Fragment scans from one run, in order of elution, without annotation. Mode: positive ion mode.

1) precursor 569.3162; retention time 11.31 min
strong (>30%): 569.315
medium (5-30%): 184.893 219.012 226.951 257.155 286.102 313.019 325.023 325.213 333.982 370.986 393.304 424.085 440.279 507.135 567.297 567.400 567.626

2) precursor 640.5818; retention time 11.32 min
strong (>30%): 283.263
medium (5-30%): 177.013 226.950 255.234 268.820 284.266 310.286 311.292 376.250 427.349 485.145 496.746 523.397 547.330 617.638 638.174 638.600 640.585

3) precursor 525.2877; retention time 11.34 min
strong (>30%): 525.288
medium (5-30%): 153.066 168.982 172.105 209.024 252.877 258.093 297.832 304.847 305.219 334.792 389.733 463.295 510.705 522.587 523.266 523.336 523.506

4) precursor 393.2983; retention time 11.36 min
strong (>30%): 128.020 149.022 157.010 159.025 170.997 172.027 189.875 251.903 260.147 301.152 314.174 393.295
medium (5-30%): 140.981 155.952 171.016 174.990 185.017 209.084

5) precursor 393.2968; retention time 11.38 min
strong (>30%): 137.971 153.029 154.965 158.996 160.983 174.992 175.025 187.048 189.068 195.109 212.061 245.072 255.223 331.187 393.294
medium (5-30%): 183.068 186.117 254.075

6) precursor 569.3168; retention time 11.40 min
strong (>30%): 569.313
medium (5-30%): 140.064 185.929 193.168 203.006 226.953 272.850 281.160 284.295 289.027 336.161 401.092 441.318 470.269 471.766 496.245 523.383 547.214

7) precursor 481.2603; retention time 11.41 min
strong (>30%): 481.262
medium (5-30%): 144.094 153.095 172.094 176.989 207.031 215.047 254.056 254.094 255.179 280.111 295.952 341.055 365.258 439.957 459.154 474.867 479.242

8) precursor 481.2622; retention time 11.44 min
strong (>30%): 481.260
medium (5-30%): 106.070 157.175 175.989 187.004 203.066 205.196 262.041 271.125 273.836 283.010 291.180 298.996 325.047 345.171 348.069 451.958 474.407

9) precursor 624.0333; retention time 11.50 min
strong (>30%): 622.028
medium (5-30%): 475.993 540.005
weak (<5%): 413.977 477.990

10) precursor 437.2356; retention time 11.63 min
strong (>30%): 437.234
medium (5-30%): 130.090 165.100 170.959 175.035 231.057 231.218 236.898 238.799 264.047 277.900 283.796 311.000 326.813 360.328 365.854 420.290 435.259

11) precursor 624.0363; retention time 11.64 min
strong (>30%): 622.029
medium (5-30%): 477.992 540.005 558.014
weak (<5%): 455.987

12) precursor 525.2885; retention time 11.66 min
strong (>30%): 525.288
medium (5-30%): 159.123 164.027 168.915 212.101 213.130 222.918 240.085 246.927 310.352 399.239 399.680 401.993 423.209 436.155 482.761 491.514 523.274

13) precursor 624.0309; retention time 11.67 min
strong (>30%): 622.030
medium (5-30%): 455.988 477.988 540.005
weak (<5%): 475.993 558.020

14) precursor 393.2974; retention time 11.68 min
strong (>30%): 134.957 178.946 309.158 329.078 393.297
medium (5-30%): 119.999 130.124 135.959 152.891 153.897 155.971 178.891 240.014 265.091 281.187 309.880 331.185 335.979

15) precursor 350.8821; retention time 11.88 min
strong (>30%): 134.956 178.866 178.944
medium (5-30%): 130.937 142.954 144.947 150.953 156.889 174.899 180.867 196.955 222.854 224.853 230.892 248.902 267.079 285.089 330.081

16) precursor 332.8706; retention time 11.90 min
strong (>30%): 134.957 152.967 178.946 196.922
medium (5-30%): 101.949 132.943 132.963 133.961 142.951 176.913 178.908 181.881 182.887 194.919 206.867 226.881 244.890 266.873

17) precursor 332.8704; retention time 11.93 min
strong (>30%): 133.960 134.957 176.913 178.946
medium (5-30%): 110.912 118.941 132.963 135.957 150.952 158.917 161.885 179.946 182.885 194.922 195.963 196.956 208.874 229.001

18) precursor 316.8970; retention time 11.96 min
strong (>30%): 162.974 180.986
medium (5-30%): 118.946 134.958 146.935 172.099 194.899 196.919 198.912 198.998 202.885 203.999 212.863 212.905 231.878 232.911 240.988 250.891

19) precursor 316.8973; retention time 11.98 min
strong (>30%): 162.975 180.985
medium (5-30%): 100.934 134.956 142.954 146.937 158.083 172.096 178.910 180.945 194.896 196.892 198.993 230.917 240.989 256.898
weak (<5%): 120.948 144.948

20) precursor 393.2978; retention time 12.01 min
strong (>30%): 134.957 162.974 178.945 180.983 194.894 212.905 230.917 238.885 240.883 256.897 274.907 292.913
medium (5-30%): 150.953 168.919 196.891 258.892 307.140 393.302

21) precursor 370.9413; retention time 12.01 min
strong (>30%): 134.958 178.947 196.955 214.915 232.925 250.936
medium (5-30%): 111.046 118.943 140.910 146.995 154.964 162.974 176.933 194.950 252.933 272.869 294.924 331.216

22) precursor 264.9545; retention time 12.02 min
strong (>30%): 142.952 144.948
medium (5-30%): 143.951 186.940 188.939 204.948
weak (<5%): 74.032 120.998 141.000 145.950 162.961 167.942 209.835 235.080

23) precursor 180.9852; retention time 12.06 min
strong (>30%): 97.970 113.964 134.956 141.958
medium (5-30%): 95.976 96.973 100.898 101.951 114.983 115.981 118.944 125.981 145.024 147.044 149.008 152.964 158.956 164.983

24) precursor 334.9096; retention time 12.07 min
strong (>30%): 134.957 176.911 178.911 178.945 197.974
medium (5-30%): 101.952 133.959 136.952 158.927 179.951 180.907 194.895 194.927 200.879 232.923 250.937 254.851 290.874

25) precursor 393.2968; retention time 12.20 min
strong (>30%): 134.959 162.972 168.919 172.094 178.948 180.986 186.933 194.894 212.908 230.917 238.883 256.896
medium (5-30%): 178.978 215.018 257.015 266.907 285.084 334.899

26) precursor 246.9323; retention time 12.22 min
strong (>30%): 153.894 168.918 186.929
medium (5-30%): 101.933 124.999 131.083 134.957 142.949 150.953 155.894 162.976 169.921 170.914 171.907 173.902 188.924 221.028 233.068

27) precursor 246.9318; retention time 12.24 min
strong (>30%): 153.895 168.916 171.906 186.928
medium (5-30%): 87.911 125.004 140.994 142.956 155.891 161.097 166.964 168.863 169.919 170.914 173.901 185.009 188.926 202.984

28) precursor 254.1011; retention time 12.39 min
strong (>30%): 134.957
medium (5-30%): 102.929 132.943 132.964 150.953 152.966 178.946 196.955
weak (<5%): 119.935 120.944 133.958 163.884 176.916 178.907

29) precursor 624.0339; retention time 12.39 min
strong (>30%): 622.029
medium (5-30%): 477.989 540.007
weak (<5%): 475.992 558.013

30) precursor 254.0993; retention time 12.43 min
strong (>30%): 134.957
medium (5-30%): 120.942 132.960 150.953 152.967 168.961 172.096 176.910 178.945 196.959
weak (<5%): 133.958 177.946 178.906

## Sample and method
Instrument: maXis
Run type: blank
Data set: Cave Bacteria Metabolic Profiling
